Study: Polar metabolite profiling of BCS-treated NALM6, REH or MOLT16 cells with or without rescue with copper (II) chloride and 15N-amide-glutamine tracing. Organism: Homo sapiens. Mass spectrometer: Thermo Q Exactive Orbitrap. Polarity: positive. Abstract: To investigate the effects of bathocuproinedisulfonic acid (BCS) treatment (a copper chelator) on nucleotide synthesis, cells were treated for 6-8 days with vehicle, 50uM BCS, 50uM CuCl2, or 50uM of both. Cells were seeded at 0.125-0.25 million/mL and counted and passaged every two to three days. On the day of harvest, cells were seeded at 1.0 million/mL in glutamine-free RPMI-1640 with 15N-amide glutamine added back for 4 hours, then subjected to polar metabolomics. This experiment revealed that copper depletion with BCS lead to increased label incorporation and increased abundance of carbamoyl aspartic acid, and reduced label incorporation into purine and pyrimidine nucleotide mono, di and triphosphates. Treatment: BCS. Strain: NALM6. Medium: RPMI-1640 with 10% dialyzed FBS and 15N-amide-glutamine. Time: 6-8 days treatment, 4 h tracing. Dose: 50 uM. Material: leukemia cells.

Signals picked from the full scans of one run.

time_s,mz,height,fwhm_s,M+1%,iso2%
283,414.034,5.1e5,35,-,-
285,137.082,4.9e5,6,-,-
285,140.082,4.7e5,9,-,-
285,791.962,3.6e5,6,-,-
285,309.064,3.4e5,9,-,-
285,73.076,3.3e5,7,-,-
285,136.087,3.1e5,7,-,-
285,98.071,2.9e5,6,-,-
285,151.098,2.8e5,6,-,-
285,179.093,2.3e5,7,-,-
285,138.066,1.8e5,13,-,-
285,110.071,1.8e5,9,-,-
285,139.098,1.1e5,12,-,-
285,115.087,1.0e5,22,-,-
285,174.057,9.5e4,48,-,-
285,196.108,7.1e4,10,-,-
285,181.991,6.3e4,19,-,-
285,161.082,6.2e4,22,-,-
285,202.180,5.9e4,28,-,-
286,101.071,3.5e5,13,-,-
286,97.076,2.5e5,6,-,-
286,165.066,8.2e4,61,-,-
286,144.138,7.6e4,17,-,-
288,253.116,4.8e5,20,-,-
288,89.995,2.7e5,9,-,-
288,594.029,1.1e5,17,-,-
288,176.121,1.0e5,12,-,-
288,492.985,9.2e4,136,-,-
288,681.477,7.9e4,17,-,-
288,129.109,7.8e4,28,-,-
288,209.154,7.4e4,13,-,-
288,167.034,6.3e4,20,-,-
288,190.086,5.9e4,25,-,-
289,124.085,1.6e5,22,-,-
289,184.061,1.4e5,58,-,-
289,221.121,1.2e5,75,-,-
289,131.049,1.0e5,20,-,-
289,103.054,9.9e4,25,-,-
289,198.149,7.0e4,23,-,-
289,237.163,7.0e4,42,-,-
291,128.101,7.3e5,26,-,-
291,111.081,2.9e5,25,-,-
291,604.057,1.1e5,28,-,-
291,562.056,7.2e4,26,-,-
292,112.087,3.9e5,4,-,-
292,151.098,3.1e5,9,-,-
292,187.181,1.5e5,16,-,-
292,164.082,1.3e5,13,-,-
292,413.959,1.3e5,19,-,-
292,165.114,1.2e5,20,-,-
292,572.084,1.1e5,26,-,-
292,194.104,1.1e5,10,-,-
292,152.108,9.6e4,25,-,-
292,188.093,8.4e4,20,-,-
292,435.938,7.9e4,55,-,-
292,168.077,6.9e4,10,-,-
292,84.056,6.2e4,10,-,-
292,139.123,5.9e4,10,-,-
294,158.090,1.3e5,25,-,-
294,256.092,7.5e4,36,-,-
294,178.118,7.3e4,22,-,-
294,91.054,7.2e4,29,-,-
294,166.079,6.3e4,9,-,-
295,118.065,2.3e5,25,-,-
295,199.117,1.1e5,23,-,-
295,175.116,7.4e4,28,-,-
298,732.550,4.2e5,6,-,-
298,791.962,3.1e5,17,-,-
298,808.581,2.7e5,6,-,-
298,309.064,2.5e5,10,-,-
298,284.068,1.1e5,10,-,-
298,354.335,8.7e4,9,-,-
298,84.508,6.2e4,13,-,-
299,304.299,8.2e4,19,-,-
299,336.325,7.5e4,16,-,-
299,196.080,5.8e4,12,-,-
301,173.038,1.2e5,16,-,-
301,166.071,7.9e4,13,-,-
301,237.196,5.9e4,10,-,-
302,182.045,1.8e5,26,-,-
302,414.050,1.5e5,7,-,-
302,281.032,9.6e4,41,-,-
304,544.034,6.1e5,67,23,-
304,168.066,3.8e5,28,-,-
304,220.081,1.8e5,35,-,-
304,86.096,1.4e5,6,-,-
304,415.971,7.7e4,13,-,-
304,185.056,7.1e4,45,-,-
304,203.062,6.5e4,26,-,-
305,144.982,7.5e5,23,-,-
305,810.595,5.7e5,6,-,-
305,732.550,5.6e5,6,57,-
305,782.564,5.5e5,7,44,-
305,758.562,4.3e5,7,-,-
305,784.577,2.6e5,7,-,-
305,794.599,1.2e5,13,-,-
305,537.193,1.1e5,20,-,-
305,813.680,8.4e4,22,-,-
305,191.028,6.6e4,41,-,-
307,243.060,2.1e5,68,-,-
